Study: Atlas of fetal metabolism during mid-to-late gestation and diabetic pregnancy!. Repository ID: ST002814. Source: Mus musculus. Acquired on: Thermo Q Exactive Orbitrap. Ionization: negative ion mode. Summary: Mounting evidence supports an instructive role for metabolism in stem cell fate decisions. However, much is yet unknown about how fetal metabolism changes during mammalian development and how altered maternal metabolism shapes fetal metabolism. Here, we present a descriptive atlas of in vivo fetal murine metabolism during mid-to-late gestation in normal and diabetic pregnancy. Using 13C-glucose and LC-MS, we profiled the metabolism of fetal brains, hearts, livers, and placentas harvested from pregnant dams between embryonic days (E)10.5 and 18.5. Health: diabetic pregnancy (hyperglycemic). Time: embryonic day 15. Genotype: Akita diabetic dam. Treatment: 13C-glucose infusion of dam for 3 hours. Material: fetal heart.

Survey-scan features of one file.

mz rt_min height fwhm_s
188.0921 12.12 1.1e4 258
226.1080 12.12 1.1e4 276
173.0445 12.12 9.4e3 80
294.1788 12.12 9.2e3 20
498.1262 12.12 8.9e3 13
378.9987 12.12 8.8e3 13
334.1414 12.17 3.6e4 27
327.0313 12.17 3.0e4 30
273.8830 12.17 2.4e4 82
309.0527 12.17 2.1e4 30
391.0021 12.17 2.1e4 30
305.0367 12.17 1.2e4 20
440.1053 12.17 1.1e4 17
116.9136 12.17 1.0e4 44
169.1337 12.17 9.9e3 265
146.9863 12.17 9.9e3 178
99.9244 12.17 9.7e3 61
100.0391 12.17 9.4e3 164
195.9050 12.23 1.4e5 61
118.9256 12.23 2.8e4 68
196.8940 12.23 1.0e4 37
99.0055 12.23 9.5e3 251
192.9107 12.29 4.7e4 64
114.9329 12.29 4.6e4 71
196.9025 12.29 3.3e4 61
138.9093 12.29 1.7e4 47
386.9858 12.29 1.5e4 30
356.8975 12.29 1.4e4 142
117.9274 12.34 1.1e5 71
182.8980 12.34 3.6e4 37
156.9200 12.34 1.6e4 54
210.0038 12.34 1.5e4 17
316.8898 12.34 1.4e4 75
184.8939 12.34 1.3e4 13
204.0044 12.34 1.1e4 17
94.9762 12.34 1.1e4 257
272.8831 12.40 1.2e5 57
183.0273 12.40 3.8e4 17
143.9144 12.40 2.0e4 85
274.8794 12.40 1.0e4 124
127.9470 12.40 1.0e4 78
364.0258 12.46 8.4e4 17
440.0207 12.46 3.6e4 17
386.0076 12.46 2.8e4 17
112.0028 12.46 2.7e4 20
358.0182 12.46 2.6e4 17
341.1914 12.46 2.3e4 24
184.9310 12.46 2.0e4 61
418.0393 12.46 2.0e4 17
290.8937 12.46 1.9e4 64
462.0037 12.46 1.9e4 17
531.1490 12.46 1.8e4 14
183.9879 12.46 1.6e4 17
350.8600 12.46 1.6e4 96
440.0076 12.46 1.3e4 14
461.9893 12.46 1.1e4 14
172.0970 12.46 1.0e4 219
159.5265 12.51 1.0e5 17
516.1557 12.51 3.9e4 17
358.0088 12.51 3.8e4 20
240.0510 12.51 3.1e4 14
494.1733 12.51 2.7e4 17
216.0504 12.51 2.5e4 17
424.0358 12.51 2.1e4 17
379.9897 12.51 1.9e4 17
198.9881 12.51 1.8e4 24
553.1316 12.51 1.6e4 14
364.0136 12.51 1.5e4 14
380.0009 12.51 1.2e4 14
335.9018 12.51 1.1e4 90
131.0814 12.57 1.9e5 24
293.0631 12.57 9.8e4 27
369.1975 12.57 9.2e4 20
271.0812 12.57 7.9e4 24
384.1920 12.57 6.5e4 27
347.2157 12.57 6.2e4 17
178.0589 12.57 5.9e4 24
174.1009 12.57 3.7e4 27
362.1478 12.57 3.5e4 30
211.0596 12.57 3.3e4 27
156.0768 12.57 1.9e4 27
373.0656 12.57 1.8e4 24
251.0526 12.57 1.7e4 24
225.9989 12.57 1.5e4 17
400.9967 12.57 1.5e4 27
295.0422 12.57 1.5e4 30
251.0938 12.57 1.5e4 24
331.0097 12.57 1.4e4 24
384.1294 12.57 1.3e4 17
213.1854 12.57 1.1e4 192
104.9988 12.57 1.0e4 97
264.1603 12.57 9.8e3 27
141.0909 12.57 9.4e3 195
235.0784 12.62 1.1e5 27
229.0614 12.62 9.7e4 27
279.0685 12.62 6.9e4 27
301.0504 12.62 6.3e4 30
295.0333 12.62 5.8e4 30
257.0865 12.62 5.1e4 27
315.0448 12.62 4.3e4 27
213.0837 12.62 3.4e4 27
335.0259 12.62 3.2e4 30
391.1797 12.62 2.8e4 20
253.0762 12.62 2.5e4 30
173.1278 12.62 2.0e4 30
337.0269 12.62 1.6e4 30
173.0810 12.62 1.5e4 195
309.0280 12.62 1.4e4 20
341.0428 12.62 1.4e4 27
317.0240 12.62 1.4e4 24
407.0482 12.62 1.1e4 20
260.9100 12.62 1.0e4 146
309.0373 12.62 1.0e4 30
385.0326 12.62 1.0e4 14
355.0551 12.62 9.6e3 14
455.0142 12.62 9.5e3 17
336.8980 12.68 3.3e4 164
138.9864 12.68 2.8e4 146
319.0484 12.68 1.7e4 20
148.0604 12.68 1.3e4 306
131.0702 12.68 1.2e4 299
242.9609 12.68 1.0e4 62
123.9452 12.74 1.1e4 44
182.9925 12.79 4.7e4 20
182.8955 12.79 2.4e4 27
164.9829 12.79 1.5e4 97
259.9205 12.79 1.2e4 174
238.9101 12.85 1.0e4 77
278.9280 12.85 8.9e3 90
198.9535 12.91 1.1e5 156
209.1012 12.91 4.5e4 27
199.9530 12.91 1.5e4 111
182.9425 12.91 1.4e4 80
182.9553 12.96 7.9e4 234
298.9133 12.96 6.9e4 160
275.9350 12.96 1.7e4 150
249.0942 12.96 1.4e4 24
188.9935 12.96 1.3e4 24
354.8700 12.96 9.6e3 35
307.0788 12.96 8.9e3 24
320.8957 13.02 3.6e4 108
197.9571 13.02 3.0e4 135
277.9311 13.02 1.2e4 135
400.8613 13.02 9.0e3 63
378.8796 13.02 8.9e3 49
258.9208 13.08 6.3e4 160
182.9962 13.08 2.8e4 38
297.9169 13.08 1.9e4 133
160.9685 13.08 1.7e4 167
182.9275 13.08 1.5e4 70
182.0088 13.08 1.4e4 14
225.9989 13.08 1.3e4 17
169.0846 13.08 1.1e4 71
260.8921 13.08 1.0e4 122
166.0608 13.08 9.7e3 49
220.9356 13.14 6.4e4 167
257.9244 13.14 2.0e4 128
360.8876 13.14 1.5e4 161
360.8688 13.14 9.8e3 56
276.9317 13.19 6.3e4 142
183.0294 13.19 4.7e4 87
258.8914 13.19 3.3e4 175
317.8737 13.19 2.9e4 28
260.9290 13.19 2.3e4 114
398.8722 13.19 1.4e4 77
319.8987 13.19 1.2e4 106
112.9362 13.19 1.2e4 21
221.9354 13.19 1.0e4 55
155.9459 13.19 9.0e3 223
258.9025 13.25 1.8e4 39
185.0273 13.25 1.6e4 97
358.8799 13.25 1.4e4 104
155.1067 13.25 9.9e3 213
219.9393 13.31 1.9e4 135
167.0528 13.31 1.1e4 154
182.9877 13.37 6.3e4 35
168.9478 13.37 2.1e4 151
242.9134 13.37 9.5e3 92
277.1840 13.43 1.0e4 195
188.9537 13.49 2.0e4 158
103.0136 13.49 1.5e4 343
182.9386 13.55 4.6e4 53
238.8884 13.55 3.5e4 63
94.9823 13.55 1.1e4 43
230.9039 13.55 1.0e4 102
182.9307 13.61 4.5e4 78
114.9504 13.61 2.4e4 303
182.9819 13.61 2.1e4 29
347.9873 13.61 1.1e4 137
207.0497 13.61 9.2e3 53
235.9531 13.67 4.5e4 92
182.9462 13.67 2.2e4 36
225.0036 13.67 1.6e4 18
377.1417 13.67 1.0e4 133
137.9394 13.73 2.2e4 383
207.0114 13.73 1.1e4 244
152.9701 13.73 1.1e4 120
174.9402 13.73 1.0e4 120
117.0395 13.73 9.6e3 140
148.9607 13.79 2.7e4 154
